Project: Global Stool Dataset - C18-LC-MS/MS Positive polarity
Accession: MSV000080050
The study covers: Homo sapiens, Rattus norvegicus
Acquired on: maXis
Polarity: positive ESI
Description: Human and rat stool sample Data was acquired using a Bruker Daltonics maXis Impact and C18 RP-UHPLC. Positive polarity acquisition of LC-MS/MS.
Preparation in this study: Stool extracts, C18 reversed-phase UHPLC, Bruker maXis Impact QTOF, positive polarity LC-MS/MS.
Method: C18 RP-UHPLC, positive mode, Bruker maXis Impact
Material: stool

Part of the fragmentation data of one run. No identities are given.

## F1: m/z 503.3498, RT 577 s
503.3500[100]
141.0666[26]
501.3566[17]
224.0916[3]
303.2701[2]
121.1029[2]
123.0575[2]
131.0865[2]
107.0862[2]
443.3259[2]
95.0851[2]
123.0801[2]
165.0550[2]
178.0855[2]
142.0697[2]
109.1018[2]
145.1000[2]
121.0660[2]
159.1169[1]
160.0770[1]
135.1169[1]
173.1352[1]
133.1004[1]
149.0953[1]
302.2875[1]
368.3305[1]
147.1181[1]
123.1171[1]

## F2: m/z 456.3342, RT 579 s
456.3334[100]
136.0625[88]
137.0624[7]
174.1127[7]
132.0653[5]
128.1059[5]
137.0470[5]
165.0932[4]
176.1172[3]
135.1182[3]

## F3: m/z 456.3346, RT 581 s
456.3348[100]
136.0623[79]
137.0464[13]
128.1080[12]
174.1139[12]
175.1157[8]
161.1318[8]
175.0829[8]
137.0629[7]
162.0900[6]
165.0912[6]
132.0645[5]
174.0750[5]
222.1457[5]
138.0706[4]
101.1164[3]
229.1324[3]
133.1001[3]
159.1170[3]
453.2942[3]
121.1044[3]
134.0990[3]
381.1536[3]
148.1249[3]
128.1709[3]
131.0887[3]
454.3246[3]
167.1550[3]

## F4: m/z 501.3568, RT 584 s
501.3562[100]
499.3415[16]
224.0933[15]
178.0903[11]
141.0658[10]
165.0551[8]
166.0585[3]
160.0747[3]
175.1468[3]
147.1146[3]
483.3441[3]
402.3456[3]
149.1346[3]
137.1333[3]
174.0898[3]
193.1563[3]
213.1669[3]
173.1356[3]
131.0854[3]
147.0412[3]
337.2718[2]
295.1393[2]
142.0684[2]
485.3714[2]
498.3303[2]
328.3017[2]
166.0841[2]
162.0897[2]

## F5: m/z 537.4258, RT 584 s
114.0919[100]
259.1651[91]
392.3526[32]
160.0977[27]
260.1686[27]
213.1232[23]
259.1299[20]
217.1571[20]
393.3563[18]
128.1071[17]
115.0967[16]
260.1330[14]
171.1157[11]
217.1204[11]
213.1595[10]
142.0519[10]
175.1084[9]
243.1357[9]
199.1022[8]
121.1010[8]
125.0954[8]
165.0957[8]
170.1261[8]
185.1672[7]
537.4247[7]
535.4213[7]
534.4211[7]
535.3061[7]

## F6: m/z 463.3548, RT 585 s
463.3549[100]
141.0660[61]
165.0936[12]
142.0947[11]
188.0943[9]
145.1037[7]
357.3338[6]
416.3829[6]
110.0712[6]
142.0675[5]
217.1241[5]
166.0838[5]
203.1369[4]
401.3072[4]
461.3478[4]
95.0597[4]
143.1000[4]
203.1045[4]
131.0861[4]
187.1475[4]
301.2492[4]
372.3007[4]
135.1189[4]
159.1180[4]
146.0832[4]
158.1064[4]
203.1770[4]
133.1051[3]

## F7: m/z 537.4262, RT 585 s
259.1659[100]
114.0919[89]
259.1306[48]
160.0967[30]
217.1536[26]
171.1123[24]
392.3487[22]
213.1242[19]
217.1175[19]
260.1695[17]
260.1308[13]
175.1084[13]
213.1649[13]
202.1084[11]
129.1038[11]
534.4215[10]
287.1918[10]
214.1247[9]
199.1108[9]
114.0559[8]
261.1357[8]
119.0877[7]
537.4324[7]
118.0871[7]
438.3431[7]
218.1248[7]
133.1006[6]
437.3450[6]

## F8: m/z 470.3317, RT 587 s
192.0697[100]
146.0639[71]
118.0507[57]
133.0334[46]
155.0110[28]
98.9858[17]
193.0727[12]
152.0580[11]
369.3130[11]
153.0428[10]
121.0631[10]
147.0703[9]
456.3113[9]
194.0665[8]
98.0621[8]
134.0302[8]
135.0310[8]
217.1231[7]
126.0534[7]
468.3448[7]
135.1163[7]
224.2388[7]
105.0690[7]
149.0948[7]
155.0398[7]
235.1290[6]
175.1097[6]
385.2365[6]

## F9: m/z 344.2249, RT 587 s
135.0454[100]
344.2267[65]
183.1198[56]
131.0859[49]
159.1186[49]
129.0711[49]
197.1328[36]
133.0996[35]
143.0867[33]
169.1036[31]
121.1044[30]
119.0853[26]
147.1175[24]
145.1040[24]
135.0828[23]
157.1028[23]
105.0710[23]
181.1058[20]
155.0882[20]
112.0729[20]
159.0767[20]
198.1360[19]
135.1206[19]
199.1095[18]
149.0967[18]
181.0416[18]
161.1343[17]
201.1298[16]

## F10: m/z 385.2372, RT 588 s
385.2354[100]
365.1874[14]
109.1037[13]
367.1870[13]
166.0873[12]
149.1355[10]
187.1457[10]
189.1623[10]
135.1220[9]
133.1024[9]
121.1013[9]
105.0714[9]
147.1161[8]
215.1795[8]
229.1945[8]
287.1582[8]
247.1335[8]
200.1134[8]
161.1323[8]
304.6712[7]
94.0720[6]
184.1152[6]
238.2482[6]
159.1254[6]
234.0939[6]
367.3363[6]
119.0152[6]
115.0555[6]

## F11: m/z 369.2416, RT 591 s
159.1169[100]
145.1059[84]
149.1349[81]
189.1653[67]
109.1013[66]
175.1478[62]
255.2098[62]
134.0958[61]
105.0723[61]
148.1194[60]
367.3323[59]
119.0865[58]
369.2436[58]
147.1202[56]
184.1233[56]
107.0826[55]
186.1303[54]
279.2449[53]
215.1813[52]
245.1486[51]
131.0851[51]
227.1879[50]
258.1461[50]
275.1531[50]
200.1428[49]
205.1963[48]
243.2135[46]
163.1563[46]

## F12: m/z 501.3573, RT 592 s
501.3546[100]
499.3437[85]
142.0988[52]
451.2766[44]
415.2536[30]
433.2650[29]
224.0947[23]
222.1133[17]
165.0552[15]
178.0893[14]
398.3202[11]
121.0656[10]
397.2412[10]
469.3716[9]
123.0446[8]
452.2839[8]
109.1023[8]
469.2808[7]
113.0588[7]
122.0972[7]
189.1672[7]
160.0799[7]
182.0674[7]
190.0901[6]
107.0867[6]
434.2681[6]
342.3156[6]
162.0935[6]

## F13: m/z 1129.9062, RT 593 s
359.2979[100]
360.3004[24]
341.2862[13]
323.2752[4]
361.3028[4]
342.2889[3]

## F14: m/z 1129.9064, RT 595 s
359.2971[100]
360.2999[23]
341.2856[14]
323.2751[6]
263.2029[4]
195.1386[4]
163.1493[4]
361.3015[3]
342.2891[3]
223.1699[3]
149.1333[3]

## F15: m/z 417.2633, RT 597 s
417.2630[100]
315.2308[14]
302.2884[14]
357.2419[12]
415.2460[9]
149.1308[7]
339.2298[6]
164.1054[5]
134.0986[5]
135.1175[4]
147.1178[4]
122.0969[4]
165.0908[4]
177.0849[4]
316.2350[4]
249.1853[4]
399.3335[4]
131.0853[4]
109.1017[4]
202.1771[4]
241.1956[3]
303.2850[3]
161.1311[3]
185.1335[3]
151.0734[3]
215.1820[3]
207.1763[3]
135.0828[3]

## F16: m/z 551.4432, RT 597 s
273.1821[100]
273.1451[63]
128.1075[62]
114.0918[46]
227.1405[31]
128.0707[22]
406.3708[21]
231.1342[20]
274.1856[19]
202.1072[18]
174.1135[17]
231.1715[17]
392.3545[16]
160.0973[15]
156.1012[13]
227.1777[11]
551.4449[9]
274.1505[8]
156.0662[8]
118.0864[7]
185.1299[7]
199.1477[7]
413.2165[7]
406.3332[6]
143.1181[6]
473.3413[6]
132.1026[5]
213.1239[5]

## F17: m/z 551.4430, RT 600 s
273.1833[100]
114.0921[76]
273.1461[68]
128.1072[42]
174.1137[39]
227.1397[38]
231.1354[32]
231.1714[28]
274.1885[25]
392.3540[16]
185.1290[13]
227.1774[13]
189.1251[13]
303.2692[11]
128.0712[10]
406.3704[10]
115.0946[10]
255.1366[10]
202.1089[9]
213.1258[9]
167.1187[8]
160.0990[8]
406.3315[8]
228.1404[7]
274.1490[7]
142.0505[7]
228.1809[7]
135.1165[7]

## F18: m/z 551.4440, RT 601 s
273.1833[100]
273.1459[71]
114.0914[58]
174.1133[49]
128.1074[28]
231.1357[27]
227.1400[25]
231.1723[20]
392.3542[20]
274.1855[17]
132.1030[15]
255.1340[15]
189.1241[15]
185.1289[14]
303.2718[13]
202.1067[13]
227.1762[11]
143.1183[11]
216.1228[10]
118.0854[10]
274.1462[10]
406.3783[10]
393.3578[9]
175.1183[9]
128.0716[8]
549.3831[8]
170.1189[8]
413.2151[8]

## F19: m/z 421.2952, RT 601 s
421.2965[100]
419.2800[38]
189.1649[14]
361.2742[13]
164.1081[11]
175.1148[10]
267.1760[10]
147.1205[10]
133.1014[10]
263.2003[9]
402.3378[9]
197.1081[9]
415.7216[9]
418.2600[9]
102.0544[9]
215.1761[8]
133.0663[8]
171.1160[8]
160.0977[7]
161.1356[7]
161.0977[7]
262.9617[7]
142.1226[7]
158.0819[7]
203.1453[7]
273.2264[7]
181.1678[7]
119.0849[7]

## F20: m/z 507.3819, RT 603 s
407.3294[100]
231.1349[89]
370.3480[45]
408.3353[40]
185.1310[36]
361.3238[34]
132.1034[29]
507.3809[29]
348.2914[28]
248.2392[27]
142.0905[27]
371.3502[23]
130.0644[23]
143.1178[22]
135.1216[18]
140.0737[18]
505.3801[17]
449.3365[17]
213.1224[16]
223.1390[14]
186.1121[14]
504.3716[13]
250.2566[13]
490.3825[12]
218.1562[12]
362.3225[12]
249.2485[12]
384.3011[11]

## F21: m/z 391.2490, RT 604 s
391.2475[100]
331.2243[29]
147.0832[22]
149.0237[19]
107.0854[16]
143.0832[15]
149.1302[15]
309.2629[15]
257.2142[15]
206.0797[14]
95.0839[13]
220.1367[13]
310.2627[12]
137.1368[12]
117.0713[11]
182.0850[11]
133.1062[11]
218.0742[11]
351.1722[11]
163.0717[10]
217.1652[10]
316.1939[10]
162.0893[10]
265.1227[10]
265.2295[10]
173.1398[10]
311.1035[10]
333.1685[10]

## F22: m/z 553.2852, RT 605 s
553.2852[100]
273.1473[28]
273.1823[18]
227.1408[16]
551.3593[14]
174.1124[11]
231.1367[11]
114.0926[11]
156.1035[10]
509.2556[10]
525.2867[8]
185.1292[7]
132.1024[7]
392.3578[6]
189.1249[5]
128.1074[5]
255.1356[5]
434.3654[5]
114.0544[4]
535.2706[4]
142.0523[4]
527.3083[4]
170.1172[4]
409.2389[4]
394.3258[4]
216.1259[3]
157.1057[3]
421.2018[3]

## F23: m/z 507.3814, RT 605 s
231.1356[100]
407.3293[93]
132.1025[61]
185.1314[39]
248.2382[26]
465.3892[24]
348.2932[23]
370.3483[22]
361.3230[21]
507.3840[21]
232.1400[20]
142.0962[19]
408.3320[18]
130.0658[17]
133.1050[14]
189.1239[12]
342.3175[12]
119.0871[12]
149.1213[12]
362.3191[12]
140.0683[12]
107.0849[11]
504.3796[11]
132.0466[10]
146.0371[10]
449.3392[9]
186.1304[9]
167.1235[9]

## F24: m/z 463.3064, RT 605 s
463.3065[100]
166.0940[28]
165.0925[17]
141.0680[15]
162.0954[12]
403.3351[10]
461.3362[10]
208.0963[9]
383.3542[8]
142.0939[7]
461.3651[7]
150.1249[7]
460.3411[7]
351.2533[6]
119.0843[6]
403.2844[6]
350.3133[6]
167.0993[6]
133.1028[5]
244.1316[5]
384.3054[5]
121.0999[5]
139.0522[5]
170.9749[5]
391.2296[5]
445.3352[5]
401.2688[5]
151.0787[4]

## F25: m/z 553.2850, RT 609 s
553.2852[100]
273.1475[13]
551.3530[7]
509.2583[6]
174.0779[5]
273.1831[4]
231.1372[4]
156.1034[4]
525.2899[4]
128.1091[3]
526.2898[3]
409.2454[3]
452.2561[3]
536.2789[3]
114.0936[3]
535.2723[2]
392.3185[2]
227.1397[2]
434.3629[2]
421.2028[2]
189.1235[2]
453.2676[2]
510.2714[2]
451.2521[2]
132.1007[2]
511.2720[2]
437.2477[2]
491.2436[2]

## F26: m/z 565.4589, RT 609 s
128.1082[100]
287.1980[96]
287.1626[49]
406.3696[25]
245.1883[24]
174.1134[23]
216.1242[22]
241.1553[20]
245.1522[18]
288.2021[17]
132.1032[15]
170.1184[14]
128.0723[14]
407.3706[12]
288.1670[11]
203.1394[10]
289.2043[9]
227.1400[9]
129.1113[9]
407.3349[8]
199.1462[8]
241.1930[8]
406.3364[7]
565.4628[6]
303.2707[6]
242.1599[6]
175.1163[5]
537.2504[5]

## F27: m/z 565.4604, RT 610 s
287.1981[100]
128.1082[91]
287.1617[43]
174.1135[31]
406.3704[28]
245.1880[26]
288.2026[18]
216.1249[16]
241.1563[12]
129.1103[12]
407.3718[11]
128.0713[10]
288.1662[9]
245.1500[9]
406.3346[8]
241.1927[8]
203.1391[8]
170.1194[7]
303.2716[7]
246.1927[6]
565.4633[5]
132.1028[5]
199.1478[5]
269.1517[5]
187.1496[5]
110.0978[4]
175.1168[4]
285.2576[4]

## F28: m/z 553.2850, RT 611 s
553.2855[100]
273.1461[24]
156.1028[18]
174.0769[15]
509.2592[11]
114.0921[9]
274.1497[7]
231.1365[7]
189.1252[6]
551.3674[6]
481.2646[6]
510.2663[6]
170.1163[5]
525.2923[5]
213.1236[4]
128.1079[4]
536.2726[4]
184.1239[4]
524.2420[4]
511.2617[3]
421.2075[3]
434.3643[3]
227.1392[3]
526.2897[3]
343.2663[3]
535.2708[3]
409.2368[3]
273.1802[3]

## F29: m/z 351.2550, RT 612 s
351.2529[100]
95.0854[17]
93.0684[12]
169.0478[11]
98.9751[11]
102.9684[10]
168.0453[10]
174.1118[9]
149.0733[9]
132.0945[8]
123.0503[7]
269.1974[7]
283.1295[7]
180.1086[7]
241.1608[7]
221.0790[7]
114.0231[7]
193.1188[7]
103.9733[7]
141.0011[7]
180.0580[7]
218.1010[7]
171.0748[7]
257.2370[7]
310.1820[7]
237.0862[7]
157.1069[7]
181.0890[7]

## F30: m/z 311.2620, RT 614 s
95.0874[100]
121.1034[91]
109.1031[69]
135.1181[46]
107.0862[46]
96.0893[30]
93.0717[23]
91.0544[21]
137.1361[16]
149.1338[15]
233.2258[15]
123.1176[14]
97.1022[13]
113.0616[13]
122.1058[12]
136.1195[11]
111.1171[11]
108.0893[10]
110.1052[9]
151.1492[9]
124.0756[9]
111.0846[8]
101.0667[8]
152.0848[8]
227.1015[7]
95.0544[7]
281.0464[7]
163.1479[7]

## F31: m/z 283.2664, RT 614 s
135.1188[100]
121.1026[77]
107.0867[75]
149.1340[72]
163.1494[47]
109.1029[42]
95.0867[39]
93.0712[36]
177.1647[29]
111.0819[28]
97.0658[28]
139.1129[27]
125.0972[25]
191.1808[25]
247.2442[24]
153.1286[21]
91.0555[19]
97.1025[19]
136.1208[14]
167.1449[14]
111.1176[14]
105.0707[13]
123.1187[13]
205.1953[12]
137.1324[10]
181.1592[10]
150.1382[9]
178.1704[9]

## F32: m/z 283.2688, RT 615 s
107.0873[100]
135.1183[92]
149.1340[83]
121.1028[80]
109.1026[59]
163.1500[51]
97.0662[43]
95.0867[42]
93.0712[42]
111.0813[36]
139.1130[36]
177.1659[30]
153.1280[29]
125.0974[29]
97.1025[23]
111.1180[21]
247.2443[19]
191.1817[18]
167.1460[16]
91.0556[14]
108.0919[13]
123.1178[13]
150.1379[12]
181.1605[12]
122.1056[11]
205.1964[11]
209.1920[11]
136.1212[11]

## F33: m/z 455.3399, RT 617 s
455.3390[100]
165.0930[55]
174.1141[31]
128.1090[20]
115.0386[14]
152.0721[13]
175.1178[7]
153.0410[7]
137.0468[5]
302.2882[5]
137.0975[5]
134.0627[5]
146.1205[4]
118.0513[4]
129.1113[4]
453.3482[4]
153.0745[4]
147.1201[3]
133.1053[3]
122.0734[3]
363.2835[2]
109.1054[2]
121.1057[2]
128.1360[2]
149.1368[2]
154.0788[2]
367.8248[2]
123.1181[2]

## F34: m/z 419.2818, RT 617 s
419.2812[100]
317.2474[15]
137.0612[12]
359.2606[11]
165.0941[5]
177.0936[4]
203.1093[4]
175.1510[4]
161.1351[4]
207.1032[4]
341.2508[3]
417.3388[3]
123.0792[3]
229.1252[3]
294.1377[3]
142.0999[3]
360.2648[3]
205.1281[3]
121.1013[3]
138.0629[3]
147.1233[3]
226.1203[2]
212.1079[2]
201.1283[2]
401.2690[2]
229.7937[2]
165.9942[2]
216.1828[2]

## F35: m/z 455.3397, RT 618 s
455.3387[100]
165.0928[79]
174.1144[51]
128.1086[20]
115.0367[14]
175.1178[11]
152.0730[9]
146.1189[7]
137.0472[7]
302.2878[6]
153.0420[6]
118.0513[5]
140.0719[5]
407.3755[4]
137.0986[4]
398.3068[4]
129.1170[4]
363.2897[3]
117.0718[3]
147.1230[3]
156.1119[3]
303.2885[3]
144.0834[3]
179.1053[3]
175.0840[3]
176.1244[2]

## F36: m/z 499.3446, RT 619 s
499.3467[100]
481.3345[35]
482.3365[12]
497.3666[9]
335.2590[9]
224.0937[6]
222.1180[5]
496.3492[5]
352.2879[4]
177.1706[4]
181.0732[4]
483.4066[4]
339.2278[4]
137.0452[4]
411.2536[4]
187.0748[4]
497.3325[4]
128.1157[4]
238.2575[3]
160.1235[3]
261.1898[3]
323.2086[3]
110.1221[3]
151.9625[3]
343.1783[3]
98.1038[3]
161.1035[3]
211.1311[3]

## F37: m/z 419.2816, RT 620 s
419.2809[100]
165.0926[63]
137.0616[32]
177.0929[21]
191.1090[16]
166.0968[11]
149.0987[11]
163.1138[11]
217.1245[10]
175.1118[8]
203.1088[8]
205.1250[8]
189.0939[8]
317.2473[8]
121.1020[7]
178.0990[7]
399.2957[6]
179.1047[5]
105.0721[5]
233.1534[5]
161.1338[5]
151.0753[5]
137.0956[5]
187.1152[5]
161.0966[4]
107.0879[4]
383.2862[4]
135.1189[4]

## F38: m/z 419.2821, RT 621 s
419.2813[100]
165.0928[65]
137.0626[31]
177.0925[19]
205.1237[15]
203.1104[13]
166.0962[12]
149.0969[11]
191.1090[10]
217.1246[9]
317.2486[9]
107.0861[8]
163.1150[8]
119.0893[8]
138.0634[7]
175.1124[7]
219.1424[7]
220.1405[6]
359.2603[6]
399.2917[6]
137.0988[6]
204.1175[6]
159.1233[6]
381.2856[6]
207.1049[5]
233.1556[5]
109.1003[5]
149.1341[5]

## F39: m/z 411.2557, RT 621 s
411.2552[100]
132.0665[15]
135.1149[14]
229.1583[11]
260.2141[11]
274.1648[11]
189.1673[11]
157.1019[10]
136.0692[9]
283.1768[9]
133.1061[9]
101.0473[8]
131.1256[8]
160.1260[8]
173.1352[8]
369.2405[8]
201.1678[8]
265.1334[8]
320.1662[8]
152.1095[8]
123.1145[8]
146.0616[8]
281.2500[8]
131.0891[7]
140.1411[7]
145.0968[7]
160.1059[7]
187.1551[7]

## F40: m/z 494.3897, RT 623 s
216.1258[100]
174.1144[65]
170.1194[51]
128.1085[38]
160.0622[16]
217.1284[13]
188.1304[10]
118.0515[9]
175.1176[8]
171.1218[7]
165.0933[6]
448.3829[5]
129.1113[5]
146.1198[4]
494.3875[4]

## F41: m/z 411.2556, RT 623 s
411.2563[100]
323.2491[11]
91.0549[11]
151.0778[11]
160.0984[11]
133.1010[10]
102.0669[8]
368.3365[8]
243.2153[8]
329.2786[8]
151.1526[7]
161.0935[7]
135.1198[7]
231.1850[7]
112.0811[7]
343.8571[7]
110.1096[6]
165.0941[6]
363.0563[6]
201.1651[6]
129.0693[6]
157.1241[6]
378.3216[6]
107.0525[6]
151.0206[6]
187.1155[6]
259.1348[6]
305.0725[6]

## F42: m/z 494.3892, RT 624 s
216.1259[100]
174.1146[67]
170.1195[46]
128.1087[45]
160.0619[22]
217.1286[16]
118.0518[11]
188.1293[10]
175.1165[10]
165.0932[6]
171.1214[6]
448.3830[5]
146.1183[5]
129.1118[5]
155.0119[5]
449.3863[4]
126.1272[4]
406.3756[4]
494.3898[3]
172.1356[3]
197.0727[3]

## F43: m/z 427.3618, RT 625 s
165.0932[100]
174.1129[13]
205.1259[11]
166.0966[10]
128.1101[9]
137.0969[5]
118.0519[5]
339.2260[5]
163.0764[4]
151.0834[4]
124.1201[3]
146.1189[3]
123.1174[3]
167.0981[3]

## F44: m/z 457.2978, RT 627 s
457.2970[100]
165.0942[86]
455.3407[65]
137.0474[34]
162.0931[31]
208.0998[28]
119.0854[21]
136.0596[19]
174.1149[17]
156.1145[17]
144.0842[16]
145.1083[16]
133.1003[15]
109.1038[14]
277.2608[13]
398.3177[13]
197.1258[13]
146.1171[12]
366.2256[12]
107.0868[12]
168.0777[12]
285.0297[11]
279.2735[11]
439.3586[11]
110.1054[10]
318.2592[10]
149.1362[10]
51.9215[10]

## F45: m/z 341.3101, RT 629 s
135.1182[100]
95.0868[86]
121.1029[82]
107.0870[82]
109.1024[66]
133.1029[64]
105.0712[58]
119.0872[55]
147.1188[54]
161.1348[47]
93.0713[35]
91.0557[33]
287.2776[28]
149.1351[28]
123.1194[23]
191.1818[22]
175.1501[22]
151.1488[18]
323.2975[17]
163.1510[16]
189.1657[16]
137.1344[15]
136.1227[14]
177.1653[13]
94.0741[12]
96.0912[11]
122.1065[10]
165.1664[10]

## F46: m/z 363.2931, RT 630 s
363.2925[100]
303.2722[45]
133.1020[35]
131.0870[32]
145.1016[31]
159.1188[31]
119.0872[30]
95.0869[29]
105.0731[26]
109.1033[24]
107.0865[20]
149.1333[20]
173.1320[20]
135.1187[20]
137.0970[15]
121.0678[15]
147.1202[15]
285.2582[15]
304.2745[14]
91.0555[14]
121.1028[14]
160.1206[12]
215.1864[12]
187.1527[11]
163.1492[11]
175.1511[10]
174.1413[10]
134.1063[10]

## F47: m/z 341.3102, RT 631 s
121.1024[100]
135.1192[89]
107.0870[62]
95.0871[58]
133.1030[58]
109.1024[55]
147.1186[47]
105.0719[47]
119.0872[45]
93.0710[40]
149.1335[39]
161.1337[39]
91.0559[29]
175.1510[25]
123.1186[25]
163.1522[17]
191.1791[14]
247.2414[13]
305.2889[12]
287.2770[12]
177.1676[12]
219.2133[12]
189.1670[12]
323.2982[11]
205.1989[11]
108.0888[11]
106.0747[10]
137.1344[10]

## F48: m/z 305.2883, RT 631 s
121.1024[100]
201.1644[79]
147.1195[74]
105.0708[69]
95.0869[67]
287.2764[60]
107.0874[51]
149.1360[48]
135.1181[46]
133.1019[41]
119.0877[40]
305.2860[39]
109.1030[37]
177.1725[35]
91.0530[34]
175.1490[33]
161.1356[26]
93.0716[25]
145.1055[25]
159.1163[23]
189.1667[22]
123.1186[21]
205.1989[21]
160.1263[21]
162.1396[20]
199.1517[20]
221.1544[20]
131.0880[20]

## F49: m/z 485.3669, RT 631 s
485.3658[100]
208.0995[53]
162.0940[51]
144.0825[29]
209.1032[10]
163.0962[8]
321.2797[7]
134.0988[7]
120.0822[6]
231.1389[4]
180.1045[4]
105.0716[3]
166.0905[3]
164.1002[3]
190.0916[2]
395.2628[2]
482.3682[2]
133.0674[2]
383.3302[2]
135.1019[2]
224.2379[2]
360.2872[2]
131.0497[2]
167.0583[2]
257.1920[2]
149.0630[2]
337.3254[2]
132.0802[2]

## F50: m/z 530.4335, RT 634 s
190.1329[100]
199.1370[63]
360.2826[56]
360.7870[40]
528.3625[36]
166.0793[22]
303.2047[21]
527.3841[21]
178.1328[21]
361.2812[21]
379.2579[18]
121.1028[17]
209.1082[17]
358.2762[17]
135.1189[17]
138.0690[15]
322.2154[15]
120.0804[14]
160.1340[14]
279.1588[14]
304.3063[14]
155.0893[14]
269.2573[13]
278.1359[13]
466.2320[13]
97.1075[13]
213.0530[13]
210.1349[12]

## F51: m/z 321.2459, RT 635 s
321.2448[100]
95.0875[56]
135.1210[53]
109.1034[52]
113.0612[51]
133.1022[50]
119.0887[46]
107.0870[44]
105.0732[39]
147.1205[37]
161.1344[34]
149.1336[32]
91.0550[31]
114.0661[25]
121.1029[23]
247.2406[22]
163.1493[22]
117.0705[21]
175.1494[21]
165.0950[20]
123.1198[19]
159.1194[18]
131.0869[18]
171.1172[18]
163.0779[17]
189.1649[17]
95.0499[17]
151.1505[17]
